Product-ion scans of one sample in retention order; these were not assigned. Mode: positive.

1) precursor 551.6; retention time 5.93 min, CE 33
# m/z, I
533.6, 100
429.4, 46
495.5, 35
345.5, 35
411.3, 25
223.1, 20
209.2, 20
265.3, 19
349.4, 17
197.1, 16

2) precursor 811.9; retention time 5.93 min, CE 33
# m/z, I
519.5, 100
533.4, 80
520.6, 24
534.4, 18
315.2, 4
649.7, 3

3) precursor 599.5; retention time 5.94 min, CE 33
# m/z, I
549.6, 100
567.5, 89
581.8, 67
429.4, 31
411.5, 31
221.2, 21
427.5, 20
509.5, 19
223.1, 17
209.1, 17

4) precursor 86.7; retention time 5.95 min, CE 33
# m/z, I
86.8, 100
54.9, 1
69.0, 1
57.1, 1

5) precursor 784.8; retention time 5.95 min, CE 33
# m/z, I
519.4, 100
483.5, 83
507.6, 82
749.1, 39
749.8, 22
500.5, 21
747.9, 17
506.9, 16
484.6, 16
766.3, 13

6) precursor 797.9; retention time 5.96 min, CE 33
# m/z, I
519.6, 100
520.5, 22

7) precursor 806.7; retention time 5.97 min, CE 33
# m/z, I
747.6, 100
623.7, 28
748.6, 21
624.7, 8
520.5, 5
519.5, 3
521.4, 3
522.5, 2

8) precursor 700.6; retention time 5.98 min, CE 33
# m/z, I
683.6, 100
682.9, 17
429.4, 7
357.2, 4

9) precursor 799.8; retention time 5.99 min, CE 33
# m/z, I
520.5, 100
519.5, 59
521.4, 18
522.5, 2

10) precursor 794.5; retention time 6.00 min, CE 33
# m/z, I
613.7, 100
614.6, 98
596.7, 14
595.7, 13
335.4, 9
758.5, 7
757.5, 4
336.4, 4
337.5, 4
333.4, 3

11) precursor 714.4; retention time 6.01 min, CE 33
# m/z, I
696.6, 100
534.5, 20
552.2, 4
516.7, 3

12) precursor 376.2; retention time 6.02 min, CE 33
# m/z, I
359.1, 100
341.4, 3

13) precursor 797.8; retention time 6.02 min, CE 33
# m/z, I
519.4, 100
520.6, 25

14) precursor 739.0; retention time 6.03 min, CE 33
# m/z, I
483.5, 100
482.5, 68
719.8, 43
557.6, 42
575.8, 36
720.8, 18
484.6, 16
511.6, 15
493.5, 14
556.6, 13

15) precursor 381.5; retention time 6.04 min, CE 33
# m/z, I
362.5, 100
353.6, 56
251.1, 36

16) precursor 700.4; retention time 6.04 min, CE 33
# m/z, I
683.6, 100
683.0, 36
429.4, 21
518.5, 7
357.3, 6
681.9, 4
375.1, 4
430.5, 2
383.3, 2
516.8, 2

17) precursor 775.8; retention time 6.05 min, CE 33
# m/z, I
519.6, 100
497.5, 39
520.6, 20
498.6, 8

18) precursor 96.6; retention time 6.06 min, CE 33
# m/z, I
95.8, 100
97.0, 16

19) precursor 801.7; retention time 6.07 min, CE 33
# m/z, I
521.5, 100
522.5, 22
519.6, 11
523.6, 5

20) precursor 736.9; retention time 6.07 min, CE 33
# m/z, I
482.5, 100
556.6, 33
574.7, 33
718.7, 30
483.6, 21
510.6, 15
557.7, 11
719.7, 10
575.8, 9
492.5, 8

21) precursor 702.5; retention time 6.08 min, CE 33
# m/z, I
684.5, 100
683.5, 52

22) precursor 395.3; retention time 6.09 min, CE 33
# m/z, I
153.0, 100
264.8, 30

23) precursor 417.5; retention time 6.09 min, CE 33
# m/z, I
305.2, 100
399.5, 26
306.3, 15
402.5, 12
398.7, 10
174.9, 9
381.4, 7
385.6, 6
400.3, 6
323.2, 5

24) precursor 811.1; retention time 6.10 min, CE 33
# m/z, I
417.3, 100
416.6, 11
612.6, 3
774.5, 2

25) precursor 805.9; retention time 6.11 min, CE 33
# m/z, I
521.6, 100
522.5, 60
525.6, 43
736.8, 41
524.0, 38
758.6, 30
526.6, 29
549.6, 24
642.5, 20
524.8, 19

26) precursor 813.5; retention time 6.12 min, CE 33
# m/z, I
417.4, 100
418.4, 29

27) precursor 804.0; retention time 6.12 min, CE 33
# m/z, I
520.5, 100
519.5, 64
524.5, 57
523.5, 33
521.4, 14
525.6, 9
522.6, 3

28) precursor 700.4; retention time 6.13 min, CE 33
# m/z, I
683.5, 100

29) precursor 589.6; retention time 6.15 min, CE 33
# m/z, I
529.5, 100
530.5, 48
531.4, 8
513.4, 6
477.6, 6
533.6, 4
485.5, 3
557.4, 3
501.4, 2

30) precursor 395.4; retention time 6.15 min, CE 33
# m/z, I
153.0, 100
265.0, 28
264.0, 5

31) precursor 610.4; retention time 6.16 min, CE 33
# m/z, I
592.6, 100
591.7, 84
355.2, 76
574.6, 61
313.4, 54
335.4, 44
573.6, 31
336.4, 28
314.5, 28
261.2, 16

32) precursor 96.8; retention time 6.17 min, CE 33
# m/z, I
95.8, 100
96.8, 31

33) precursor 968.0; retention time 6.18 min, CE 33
# m/z, I
683.6, 100
687.6, 47
684.6, 25
682.8, 21
688.6, 17
681.6, 15
805.8, 9
521.6, 7
525.7, 4
806.8, 4

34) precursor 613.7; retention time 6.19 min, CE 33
# m/z, I
357.4, 100
577.6, 32
314.4, 24
301.3, 23
335.4, 21
313.4, 19
595.6, 18
315.5, 17
358.4, 15
355.2, 12

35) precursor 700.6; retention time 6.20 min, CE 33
# m/z, I
683.4, 100

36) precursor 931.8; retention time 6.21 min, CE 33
# m/z, I
653.6, 100
681.4, 48
654.7, 25
682.5, 14
769.7, 7
491.5, 6
519.6, 3
405.3, 3
770.8, 3

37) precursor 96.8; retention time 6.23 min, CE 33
# m/z, I
95.9, 100
96.9, 41

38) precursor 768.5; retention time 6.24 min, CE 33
# m/z, I
589.7, 100
571.7, 29
337.3, 8
335.4, 4
751.4, 4
309.4, 3
733.2, 3
311.5, 3
463.5, 3
491.6, 3

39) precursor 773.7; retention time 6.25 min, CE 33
# m/z, I
493.5, 100
521.5, 41
519.5, 36
495.5, 30
494.6, 25
520.6, 11
522.6, 8
496.4, 6

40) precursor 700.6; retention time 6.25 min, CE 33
# m/z, I
683.4, 100

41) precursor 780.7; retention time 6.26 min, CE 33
# m/z, I
763.7, 100
762.6, 54
483.5, 42
761.7, 40
760.7, 38
591.8, 37
481.6, 35
745.9, 33
482.6, 33
509.7, 32

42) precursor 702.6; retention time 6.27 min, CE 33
# m/z, I
684.5, 100
683.8, 21
685.3, 2

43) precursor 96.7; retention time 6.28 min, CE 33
# m/z, I
95.9, 100
96.9, 49

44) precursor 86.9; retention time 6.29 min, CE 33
# m/z, I
86.9, 100

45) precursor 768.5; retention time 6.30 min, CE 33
# m/z, I
589.7, 100
571.6, 34
335.4, 16
311.3, 8
733.8, 6
578.7, 5
749.9, 2
491.5, 2
751.5, 2
337.4, 2

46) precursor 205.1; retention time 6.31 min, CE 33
# m/z, I
187.1, 100
186.1, 58
170.0, 31
169.0, 9
149.0, 6
187.9, 5
172.9, 4

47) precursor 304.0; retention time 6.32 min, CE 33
# m/z, I
286.8, 100
199.0, 20
285.4, 4
270.9, 3
272.0, 2
111.0, 2

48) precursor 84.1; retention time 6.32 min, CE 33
# m/z, I
83.8, 100
55.0, 1

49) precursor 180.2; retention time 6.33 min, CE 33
# m/z, I
163.0, 100
134.1, 72
133.1, 62
147.8, 17
135.0, 14
162.0, 14
131.9, 11
161.0, 6
165.9, 5
147.0, 3

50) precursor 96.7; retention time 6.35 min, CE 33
# m/z, I
96.9, 100
68.1, 1

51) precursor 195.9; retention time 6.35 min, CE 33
# m/z, I
163.8, 100
181.7, 6
177.9, 2

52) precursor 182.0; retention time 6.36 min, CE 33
# m/z, I
149.9, 100
134.0, 45
167.9, 26
133.0, 22
135.1, 18
149.2, 16
162.9, 7
164.0, 5
164.9, 3
136.0, 2

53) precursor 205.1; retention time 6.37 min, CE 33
# m/z, I
187.1, 100
186.1, 58
170.0, 25
169.0, 8
149.0, 7
187.9, 7
159.1, 2

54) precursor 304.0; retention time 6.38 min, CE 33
# m/z, I
286.8, 100
198.9, 20
285.6, 5
271.9, 3
270.7, 3
110.9, 2

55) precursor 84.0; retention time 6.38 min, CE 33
# m/z, I
83.9, 100
83.0, 1

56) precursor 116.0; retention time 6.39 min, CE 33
# m/z, I
83.8, 100
116.0, 81
96.8, 7
86.9, 2

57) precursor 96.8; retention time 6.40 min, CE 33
# m/z, I
96.9, 100
96.0, 64

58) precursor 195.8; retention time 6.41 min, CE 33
# m/z, I
163.9, 100
162.9, 4
181.9, 3

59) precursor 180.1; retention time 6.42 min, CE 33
# m/z, I
163.0, 100
133.1, 49
134.1, 45
132.0, 14
162.2, 14
135.0, 12
147.9, 9
161.1, 7
150.9, 5
152.0, 3

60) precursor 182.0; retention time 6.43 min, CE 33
# m/z, I
134.1, 100
149.9, 59
133.1, 48
135.1, 40
149.1, 18
167.7, 17
163.0, 10
164.0, 9
136.1, 5
162.0, 4

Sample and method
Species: Nicotiana tabacum
Material: leaf
Method: LC-MS positive ion mode, Thermo LTQ
Strain: White Burley
Dataset: M-CMV infected Nicotiana tabacum
